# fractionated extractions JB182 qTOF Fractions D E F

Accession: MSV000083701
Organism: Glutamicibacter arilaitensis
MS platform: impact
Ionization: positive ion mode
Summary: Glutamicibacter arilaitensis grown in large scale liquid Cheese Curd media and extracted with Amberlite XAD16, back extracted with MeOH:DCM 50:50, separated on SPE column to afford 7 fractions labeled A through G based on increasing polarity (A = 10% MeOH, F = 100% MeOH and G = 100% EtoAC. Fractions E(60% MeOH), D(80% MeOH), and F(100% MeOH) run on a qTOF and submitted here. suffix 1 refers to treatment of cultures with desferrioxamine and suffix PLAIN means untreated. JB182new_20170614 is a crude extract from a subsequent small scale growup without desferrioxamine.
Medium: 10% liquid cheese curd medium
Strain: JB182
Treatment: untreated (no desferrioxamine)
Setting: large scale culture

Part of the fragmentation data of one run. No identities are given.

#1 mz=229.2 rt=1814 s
mz: 211.0,209.1,212.2,229.1,210.1,227.0,213.0,201.1
Int.: 1.00,0.78,0.72,0.15,0.14,0.08,0.05,0.02

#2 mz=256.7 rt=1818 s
mz: 237.2,229.2,219.0,211.0,215.0,240.4,212.2,208.9,239.3,201.1,238.1,212.9,221.1,235.3,200.1,228.1
Int.: 1.00,0.78,0.47,0.32,0.31,0.25,0.23,0.17,0.12,0.12,0.10,0.06,0.05,0.03,0.03,0.02

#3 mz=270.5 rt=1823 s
mz: 237.0,251.1,214.2,238.0,250.2,213.1,209.2,226.2,208.1,239.9,233.0,235.2,211.7,241.1,242.3,210.0,225.2
Int.: 1.00,0.33,0.21,0.18,0.16,0.12,0.11,0.11,0.05,0.05,0.05,0.04,0.04,0.04,0.04,0.02,0.02

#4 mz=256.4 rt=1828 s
mz: 237.1,219.2,236.2,238.3,215.1,220.3,225.0,214.3,228.1,212.1,237.5,208.1,209.3,256.0
Int.: 1.00,0.35,0.32,0.30,0.26,0.22,0.16,0.10,0.09,0.08,0.06,0.05,0.03,0.03

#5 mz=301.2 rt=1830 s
mz: 204.1,240.2,241.2,255.0,202.0,230.1,284.1,213.1,211.1,283.3,281.1,253.1,204.4,267.1,258.2,282.2,273.3,269.1
Int.: 1.00,0.83,0.44,0.41,0.28,0.20,0.15,0.15,0.11,0.11,0.10,0.09,0.07,0.07,0.07,0.05,0.05,0.05

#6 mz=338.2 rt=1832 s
mz: 321.3,319.3,303.3,268.2,205.1,276.2,320.2,224.1,221.1,322.2,219.1,231.0,251.9,301.3,225.1,296.0,237.0,226.3
Int.: 1.00,0.87,0.69,0.31,0.26,0.25,0.19,0.18,0.15,0.14,0.13,0.12,0.11,0.09,0.09,0.08,0.07,0.06

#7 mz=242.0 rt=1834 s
mz: 223.0,212.1,223.8,222.1,239.9,206.0,205.2,224.2,214.9,200.9,204.1,212.9
Int.: 1.00,0.35,0.33,0.33,0.20,0.19,0.17,0.17,0.12,0.10,0.09,0.08

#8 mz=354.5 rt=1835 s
mz: 331.2,332.2,332.7,313.3,335.3,314.3,315.4,354.6,329.4,279.0,333.7,295.2,321.2,313.7,317.4,217.1,350.9,225.2
Int.: 1.00,0.81,0.45,0.36,0.23,0.19,0.15,0.13,0.11,0.11,0.11,0.10,0.08,0.08,0.07,0.06,0.06,0.06

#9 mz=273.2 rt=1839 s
mz: 255.0,254.2,251.6,225.2,240.2,217.2,242.0,252.9,239.3,230.2,271.2,211.2,231.1,244.9,213.0,203.0,203.9,241.0
Int.: 1.00,0.44,0.42,0.30,0.26,0.25,0.25,0.25,0.22,0.19,0.18,0.17,0.15,0.13,0.13,0.13,0.13,0.10

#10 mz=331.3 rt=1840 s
mz: 313.2,314.2,240.2,314.9,229.1,268.4,287.2,329.6,285.1,295.2,312.3,315.6,211.0,302.1,331.1,231.1,230.2,289.0
Int.: 1.00,0.68,0.26,0.24,0.21,0.20,0.16,0.13,0.12,0.09,0.09,0.09,0.08,0.07,0.06,0.03,0.03,0.02

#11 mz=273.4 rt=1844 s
mz: 255.0,203.9,239.1,235.1,240.0,228.1,237.3,256.1,212.0,225.1,253.0,252.1,269.0,211.0,247.1,213.1,202.3,254.0
Int.: 1.00,0.62,0.51,0.49,0.45,0.32,0.29,0.28,0.28,0.25,0.25,0.21,0.20,0.19,0.18,0.18,0.15,0.12

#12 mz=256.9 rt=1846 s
mz: 200.1,220.1,240.2,237.0,238.1,214.9,239.1,211.0,213.4,206.1,212.4,233.1,237.3,219.1,228.0,200.9
Int.: 1.00,0.80,0.60,0.58,0.45,0.35,0.32,0.27,0.24,0.22,0.19,0.13,0.13,0.12,0.06,0.03

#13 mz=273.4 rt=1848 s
mz: 255.2,254.2,240.1,224.9,226.0,203.1,238.0,215.2,211.1,256.1,271.1,253.2,255.6,201.2,211.3,234.1,231.0,245.2
Int.: 1.00,0.54,0.52,0.47,0.45,0.38,0.34,0.33,0.32,0.23,0.23,0.22,0.20,0.15,0.12,0.12,0.11,0.08

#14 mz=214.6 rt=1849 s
mz: 201.1,204.0
Int.: 1.00,0.96

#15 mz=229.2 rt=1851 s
mz: 209.1,211.1,212.2,210.1
Int.: 1.00,0.55,0.40,0.06

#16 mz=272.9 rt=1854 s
mz: 255.1,226.1,229.0,254.2,253.0,238.0,215.1,237.1,211.0,225.2,272.6,212.1,235.0,227.2,251.1,224.2,239.9,209.2
Int.: 1.00,0.41,0.39,0.36,0.27,0.24,0.21,0.12,0.12,0.10,0.08,0.07,0.07,0.06,0.06,0.06,0.05,0.05

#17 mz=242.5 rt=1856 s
mz: 206.9,223.0,242.6,221.0,224.8,222.0,224.1,214.2,225.9,207.4,215.2,208.8,223.5,227.1
Int.: 1.00,0.86,0.46,0.44,0.29,0.23,0.22,0.21,0.14,0.13,0.09,0.08,0.05,0.05

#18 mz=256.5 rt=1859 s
mz: 211.1,238.2,237.1,236.2,209.1,206.2,240.3,219.0,239.2,200.0,228.9,218.0,203.1,200.9,215.2
Int.: 1.00,0.92,0.83,0.78,0.50,0.48,0.42,0.32,0.27,0.20,0.13,0.05,0.05,0.04,0.03

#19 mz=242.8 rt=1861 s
mz: 224.3,226.1,202.0,223.1,207.0,222.0,211.0,227.8,213.0,205.1
Int.: 1.00,0.74,0.64,0.61,0.48,0.46,0.30,0.15,0.12,0.05

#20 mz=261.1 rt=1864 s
mz: 241.2,215.0,242.1,230.1,212.5,216.2,214.1,204.8,201.1,233.1,215.3,244.2,243.1,247.9,228.0,219.1,227.4
Int.: 1.00,0.94,0.93,0.70,0.48,0.47,0.44,0.43,0.23,0.18,0.14,0.14,0.13,0.10,0.09,0.06,0.05

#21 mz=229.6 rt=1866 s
mz: 212.2,211.1,209.2,201.0,210.2,227.9,215.0
Int.: 1.00,0.62,0.37,0.19,0.16,0.08,0.05

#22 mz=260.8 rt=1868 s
mz: 240.2,240.9,228.1,213.0,243.0,203.2,215.1,242.2,226.1,217.0,235.0,232.0,222.7,221.1,259.0,230.0
Int.: 1.00,0.83,0.72,0.53,0.28,0.27,0.23,0.22,0.19,0.16,0.10,0.09,0.08,0.06,0.06,0.04

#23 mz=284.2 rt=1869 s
mz: 265.2,240.2,247.2,226.1,212.5,267.4,254.2,268.9,249.2,231.1,223.8,219.9,257.5,266.1,245.1,236.0,229.2,255.0
Int.: 1.00,0.83,0.65,0.28,0.26,0.20,0.20,0.16,0.16,0.15,0.15,0.12,0.10,0.09,0.08,0.07,0.06,0.06

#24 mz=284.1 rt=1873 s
mz: 265.1,247.2,263.0,240.3,265.4,266.0,213.2,251.0,228.0,221.1,220.0,226.0,245.1,219.0,212.2,248.3,224.1,228.9
Int.: 1.00,0.79,0.42,0.19,0.14,0.12,0.11,0.10,0.09,0.09,0.08,0.08,0.07,0.07,0.07,0.07,0.06,0.06

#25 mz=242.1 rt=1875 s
mz: 222.0,223.3,225.8,205.0,200.9,208.9,227.0,210.2
Int.: 1.00,0.72,0.55,0.31,0.20,0.16,0.10,0.05

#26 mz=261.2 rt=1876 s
mz: 240.9,243.1,205.0,216.3,215.1,230.0,201.1,207.0,240.1,223.9,242.3,225.0,232.0,233.0,202.9,217.1,206.2,213.0
Int.: 1.00,0.84,0.72,0.62,0.37,0.24,0.24,0.23,0.22,0.19,0.18,0.15,0.14,0.11,0.10,0.08,0.08,0.07

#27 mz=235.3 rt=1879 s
mz: 216.1,217.0,205.2,215.0,214.0,220.8,206.3,218.1,207.9,219.1,207.2
Int.: 1.00,0.66,0.35,0.33,0.26,0.15,0.10,0.10,0.09,0.09,0.05

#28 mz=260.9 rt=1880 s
mz: 239.9,243.0,241.1,232.1,242.0,215.2,202.1,234.2,240.5,216.2,217.1,243.2,230.0,231.0,205.0,218.5,213.8,217.9
Int.: 1.00,0.92,0.74,0.60,0.55,0.43,0.39,0.36,0.25,0.25,0.24,0.18,0.17,0.16,0.16,0.16,0.11,0.09

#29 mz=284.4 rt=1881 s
mz: 266.1,247.1,265.1,240.1,267.1,264.1,221.0,236.0,214.3,248.2,238.3,257.1,209.0,239.1,212.1,255.2,240.4,226.2
Int.: 1.00,0.97,0.68,0.40,0.35,0.31,0.24,0.24,0.18,0.17,0.17,0.16,0.16,0.15,0.15,0.15,0.14,0.11

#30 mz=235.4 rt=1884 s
mz: 216.0,215.2,204.2,213.9,200.2,219.1,221.0,205.1,222.9,208.1,216.9
Int.: 1.00,0.62,0.19,0.18,0.08,0.07,0.06,0.06,0.04,0.04,0.02

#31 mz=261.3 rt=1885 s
mz: 243.0,241.1,242.0,203.2,215.2,243.8,231.0,217.1,223.0,213.1,215.9
Int.: 1.00,0.97,0.64,0.55,0.51,0.28,0.27,0.25,0.21,0.07,0.05

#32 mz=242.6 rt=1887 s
mz: 225.2,224.1,223.1,226.9,211.8,205.1,209.1,207.9,215.1,228.0
Int.: 1.00,0.97,0.64,0.19,0.17,0.17,0.12,0.06,0.06,0.03

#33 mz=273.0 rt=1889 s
mz: 254.2,253.2,211.2,235.3,212.3,240.2,255.1,252.0,236.9,202.0,229.1,237.9,217.1,229.8,241.5,226.2,203.0,215.0
Int.: 1.00,0.63,0.62,0.53,0.40,0.35,0.29,0.27,0.20,0.19,0.19,0.18,0.18,0.16,0.15,0.10,0.07,0.05

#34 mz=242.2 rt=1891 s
mz: 205.2,225.1,226.9,213.9,225.9,224.0,229.9,218.9,239.9,223.3
Int.: 1.00,0.71,0.56,0.52,0.44,0.37,0.26,0.20,0.10,0.05

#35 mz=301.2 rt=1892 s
mz: 240.1,204.1,281.1,259.9,247.2,202.1,245.1,211.1,203.5,243.2,241.2,231.3,263.1,240.4,273.7,283.2,256.0,255.2
Int.: 1.00,0.51,0.28,0.27,0.22,0.22,0.20,0.12,0.09,0.08,0.07,0.06,0.06,0.06,0.06,0.06,0.06,0.05

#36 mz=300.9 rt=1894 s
mz: 204.1,240.2,241.2,232.2,281.2,282.2,283.1,230.3,265.1,225.0,284.1,203.0,216.1,245.0,202.1,271.1,263.3,215.1
Int.: 1.00,0.99,0.22,0.21,0.18,0.11,0.10,0.10,0.08,0.05,0.05,0.05,0.04,0.04,0.04,0.03,0.03,0.03

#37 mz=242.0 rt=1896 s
mz: 223.0,225.1,212.3,223.6,222.0,215.4,224.1,204.9,213.0,214.1,210.0
Int.: 1.00,0.40,0.32,0.25,0.22,0.13,0.13,0.09,0.05,0.03,0.03

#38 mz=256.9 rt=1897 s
mz: 213.1,237.1,215.1,238.0,239.1,211.1,219.0,208.7,200.8,226.2,228.1,220.9,253.0,221.3
Int.: 1.00,0.69,0.54,0.22,0.17,0.12,0.07,0.07,0.05,0.04,0.03,0.03,0.03,0.02

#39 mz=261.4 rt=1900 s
mz: 242.2,201.0,218.0,203.2,243.1,216.8,244.2,245.0,202.1,241.0,219.2,230.0,227.1,220.1,233.1,243.6,213.0
Int.: 1.00,0.74,0.60,0.45,0.34,0.25,0.22,0.20,0.18,0.16,0.16,0.11,0.10,0.09,0.08,0.05,0.04

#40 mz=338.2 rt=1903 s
mz: 321.2,256.2,303.2,319.2,268.4,320.2,226.2,302.2,318.5,322.3,213.0,227.1,301.2,303.5,238.2,304.1,294.2,296.4
Int.: 1.00,0.58,0.41,0.24,0.18,0.16,0.11,0.10,0.08,0.08,0.08,0.08,0.07,0.07,0.06,0.05,0.04,0.04

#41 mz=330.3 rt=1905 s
mz: 313.4,311.3,310.4,301.3,282.2,268.3,207.8,267.4,303.9,240.1,211.0,277.1,295.2,216.9,259.2,312.2,251.0,232.2
Int.: 1.00,0.68,0.65,0.59,0.54,0.44,0.39,0.36,0.34,0.24,0.19,0.19,0.18,0.14,0.11,0.09,0.09,0.08

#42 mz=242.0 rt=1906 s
mz: 223.1,227.0,225.1,209.0,207.4,222.0,213.2,200.1,225.8,208.0,240.4,214.1,204.1
Int.: 1.00,0.63,0.58,0.44,0.41,0.28,0.25,0.24,0.17,0.16,0.13,0.06,0.05

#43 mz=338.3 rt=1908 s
mz: 321.2,303.3,322.1,319.2,256.2,318.2,306.2,237.2,205.1,281.2,221.1,301.1,263.2,310.1,254.2,304.3,320.0,282.2
Int.: 1.00,0.79,0.47,0.37,0.31,0.20,0.19,0.15,0.14,0.14,0.13,0.13,0.13,0.11,0.10,0.10,0.09,0.08

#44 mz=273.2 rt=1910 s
mz: 238.0,239.0,254.2,229.0,255.2,212.1,251.0,223.2,213.1,240.2,214.2,227.1,241.9,244.0,253.2,226.2,202.1,236.9
Int.: 1.00,0.70,0.45,0.44,0.27,0.23,0.21,0.21,0.17,0.17,0.14,0.13,0.13,0.13,0.13,0.11,0.06,0.06

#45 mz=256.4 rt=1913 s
mz: 237.1,227.0,219.0,209.0,225.9,224.0,239.0,210.0,220.1,238.1,200.0,237.5,236.1,204.2,242.8
Int.: 1.00,0.57,0.49,0.48,0.47,0.37,0.27,0.25,0.24,0.21,0.20,0.18,0.06,0.05,0.04

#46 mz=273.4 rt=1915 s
mz: 213.0,254.1,217.0,252.2,209.1,230.1,214.2,240.2,228.0,255.2,237.0,242.5,236.1,245.1,215.1,200.9,216.1,203.0
Int.: 1.00,0.65,0.62,0.35,0.32,0.31,0.30,0.30,0.29,0.21,0.19,0.19,0.15,0.15,0.10,0.08,0.06,0.05

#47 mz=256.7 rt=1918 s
mz: 238.2,218.9,237.1,211.1,200.1,240.2,213.1,238.7,228.0,241.0,239.2
Int.: 1.00,0.92,0.56,0.44,0.39,0.32,0.23,0.20,0.19,0.07,0.03

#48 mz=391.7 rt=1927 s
mz: 279.1,260.4,260.9,259.6,280.1,261.3,279.3,374.8,350.4,303.4,359.8,377.3
Int.: 1.00,0.43,0.33,0.21,0.13,0.09,0.07,0.04,0.03,0.03,0.03,0.02

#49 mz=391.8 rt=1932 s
mz: 279.0,261.0,260.3,278.3,280.1,356.1,316.5
Int.: 1.00,0.70,0.30,0.27,0.20,0.07,0.03

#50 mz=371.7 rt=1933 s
mz: 259.1,354.3,243.3,325.6,241.0,223.1,241.9,353.4,323.0,235.1,355.1,226.8,327.1,308.8,296.9,222.0,239.3,349.4
Int.: 1.00,0.40,0.32,0.28,0.24,0.23,0.22,0.18,0.14,0.14,0.12,0.12,0.11,0.10,0.09,0.09,0.08,0.06

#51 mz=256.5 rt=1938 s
mz: 237.1,209.2,210.2,220.2,219.3,211.2,223.1,238.1,224.1,226.0,201.1,214.9
Int.: 1.00,0.81,0.79,0.55,0.32,0.21,0.19,0.11,0.11,0.06,0.03,0.03

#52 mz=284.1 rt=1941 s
mz: 265.2,247.0,264.1,225.0,266.7,223.2,240.3,267.7,224.0,227.0,282.3,221.0,251.1,200.2,265.5,243.0,256.2,226.1
Int.: 1.00,0.69,0.64,0.53,0.46,0.27,0.25,0.22,0.19,0.18,0.18,0.16,0.14,0.13,0.11,0.11,0.07,0.05

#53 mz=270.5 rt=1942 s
mz: 237.0,209.2,253.0,234.9,238.0,250.1,251.2,270.3,200.2,239.3,210.2,233.1,252.2
Int.: 1.00,0.36,0.25,0.20,0.19,0.17,0.13,0.07,0.05,0.05,0.05,0.04,0.03

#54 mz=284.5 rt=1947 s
mz: 240.0,265.2,225.9,221.2,268.1,207.0,203.1,247.5,266.1,267.1,238.9,248.2,227.1,264.2,209.0,214.1,222.8,242.9
Int.: 1.00,0.83,0.71,0.62,0.53,0.39,0.29,0.27,0.22,0.16,0.15,0.13,0.09,0.08,0.08,0.03,0.03,0.03

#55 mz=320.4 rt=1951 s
mz: 300.1,243.0,301.1,255.1,218.0,220.0,263.4,303.1,261.1,213.0,233.2,281.0,245.1,293.0,247.3,282.4,298.4,243.9
Int.: 1.00,0.28,0.26,0.19,0.18,0.18,0.15,0.15,0.14,0.14,0.13,0.10,0.09,0.09,0.09,0.08,0.07,0.05

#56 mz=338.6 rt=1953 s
mz: 321.3,303.2,319.2,304.3,322.3,254.2,279.2,240.1,282.1,207.1,268.4,229.2,222.2,301.3,226.2,223.1,221.2,205.2
Int.: 1.00,0.61,0.29,0.17,0.16,0.08,0.07,0.07,0.06,0.06,0.05,0.05,0.04,0.04,0.04,0.04,0.04,0.04

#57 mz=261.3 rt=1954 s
mz: 202.9,241.1,242.0,217.0,242.9,214.8,202.0,232.0,205.0,243.8,220.1,218.2
Int.: 1.00,0.93,0.79,0.56,0.47,0.46,0.34,0.30,0.14,0.13,0.09,0.09

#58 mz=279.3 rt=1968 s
mz: 219.0,200.9,220.1,247.1,236.8
Int.: 1.00,0.26,0.10,0.03,0.02

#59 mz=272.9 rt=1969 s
mz: 254.0,238.1,215.0,235.1,228.2,237.1,223.9,252.2,257.0,271.2,204.1,255.1,229.2,253.1,219.0,238.7,212.7,240.9
Int.: 1.00,0.77,0.36,0.31,0.22,0.21,0.19,0.18,0.17,0.16,0.13,0.12,0.09,0.07,0.07,0.07,0.07,0.04

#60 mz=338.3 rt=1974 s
mz: 321.4,303.3,322.3,304.3,317.3,254.2,282.2,205.2,226.2,240.2,212.2,266.2,240.8,232.8,233.3,319.4,247.3
Int.: 1.00,0.59,0.14,0.12,0.05,0.05,0.04,0.04,0.04,0.04,0.04,0.03,0.03,0.03,0.02,0.02,0.02

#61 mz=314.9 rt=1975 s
mz: 218.1,297.1,269.2,253.0,295.1,201.0,222.9,275.0,209.0,217.0,218.9
Int.: 1.00,0.75,0.65,0.29,0.28,0.23,0.12,0.06,0.06,0.05,0.03

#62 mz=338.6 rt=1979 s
mz: 321.3,303.3,322.3,304.4,247.2,219.1,212.2,282.3,240.2,254.2,209.2,268.3,205.3
Int.: 1.00,0.75,0.17,0.12,0.06,0.06,0.05,0.05,0.05,0.04,0.03,0.03,0.03

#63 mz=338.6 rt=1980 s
mz: 303.3,321.3,322.3,304.2,254.4,219.2,207.1,268.3,212.2,240.1,282.3,226.2,211.5,221.2,209.1
Int.: 1.00,0.71,0.24,0.11,0.04,0.04,0.04,0.04,0.03,0.03,0.03,0.03,0.03,0.03,0.03

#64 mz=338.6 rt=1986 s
mz: 321.3,303.3,322.3,219.1,304.3,254.3,226.2,233.1,240.2,247.2,210.4,296.1,282.2,208.2,251.2
Int.: 1.00,0.65,0.11,0.06,0.05,0.05,0.04,0.03,0.03,0.03,0.03,0.03,0.03,0.03,0.02

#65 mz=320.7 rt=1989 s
mz: 303.4,300.3,302.0,257.2,255.1,219.2,226.3
Int.: 1.00,0.64,0.17,0.15,0.10,0.06,0.05

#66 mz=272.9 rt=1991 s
mz: 216.9,239.1,200.1,238.1,237.0,253.0,254.2,255.3,240.2,256.2,204.1,242.2,234.0,229.1,214.9,209.2,243.8,215.9
Int.: 1.00,0.73,0.58,0.56,0.52,0.44,0.40,0.36,0.27,0.22,0.19,0.18,0.18,0.15,0.13,0.12,0.12,0.09

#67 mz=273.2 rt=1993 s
mz: 229.1,255.2,256.3,200.9,234.1,254.1,214.9,243.0,210.9,237.3,228.0,238.9,204.3,240.1,253.2,238.4,230.2
Int.: 1.00,0.72,0.62,0.51,0.47,0.44,0.38,0.37,0.27,0.24,0.23,0.22,0.18,0.17,0.07,0.06,0.05

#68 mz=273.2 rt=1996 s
mz: 255.2,254.0,225.2,241.9,213.9,253.2,235.0,203.1,238.2,244.0,270.0,202.2,232.2,240.5,252.0,233.2,215.0,227.8
Int.: 1.00,0.85,0.50,0.46,0.45,0.43,0.40,0.26,0.25,0.16,0.15,0.13,0.10,0.09,0.09,0.08,0.07,0.07

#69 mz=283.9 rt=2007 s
mz: 251.1,265.1,236.9,200.3,265.9,213.2,246.1,248.2,210.1,240.9,266.2,224.2,264.3,221.9,212.0
Int.: 1.00,0.67,0.28,0.21,0.19,0.17,0.11,0.10,0.09,0.09,0.07,0.04,0.04,0.03,0.02

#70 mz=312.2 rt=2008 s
mz: 293.1,283.1,275.2,260.9,295.3,271.1,220.1,269.1,228.1,205.2,295.9,294.0,243.0,298.0,209.0,312.1,215.0,211.2
Int.: 1.00,0.73,0.61,0.42,0.39,0.34,0.33,0.24,0.24,0.23,0.14,0.14,0.11,0.11,0.10,0.08,0.08,0.07

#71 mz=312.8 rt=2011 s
mz: 293.1,295.1,244.2,255.0,283.2,294.3,226.1,205.0,275.1,233.0,289.7,254.1,241.4,249.9,276.3,268.1,239.0,271.0
Int.: 1.00,0.35,0.21,0.20,0.20,0.18,0.15,0.13,0.12,0.12,0.12,0.10,0.08,0.06,0.06,0.04,0.04,0.04

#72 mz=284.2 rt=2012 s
mz: 265.2,266.1,239.1,212.1,251.2,223.9,236.1,214.2,264.4,248.1,221.0,247.2,236.9
Int.: 1.00,0.64,0.36,0.31,0.28,0.27,0.23,0.23,0.14,0.08,0.06,0.06,0.03

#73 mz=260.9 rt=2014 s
mz: 242.1,259.2,232.3,241.2,212.8,216.9,218.4,244.2,203.0,243.1
Int.: 1.00,0.21,0.21,0.20,0.12,0.11,0.10,0.09,0.07,0.07

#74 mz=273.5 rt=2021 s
mz: 255.1,227.3,254.2,239.0,210.9,228.1,209.4,273.1,244.4,202.1,217.6,236.2,213.0,255.9,212.1,252.9,240.1,230.1
Int.: 1.00,0.90,0.55,0.34,0.32,0.31,0.28,0.27,0.19,0.19,0.12,0.11,0.10,0.09,0.09,0.09,0.05,0.05
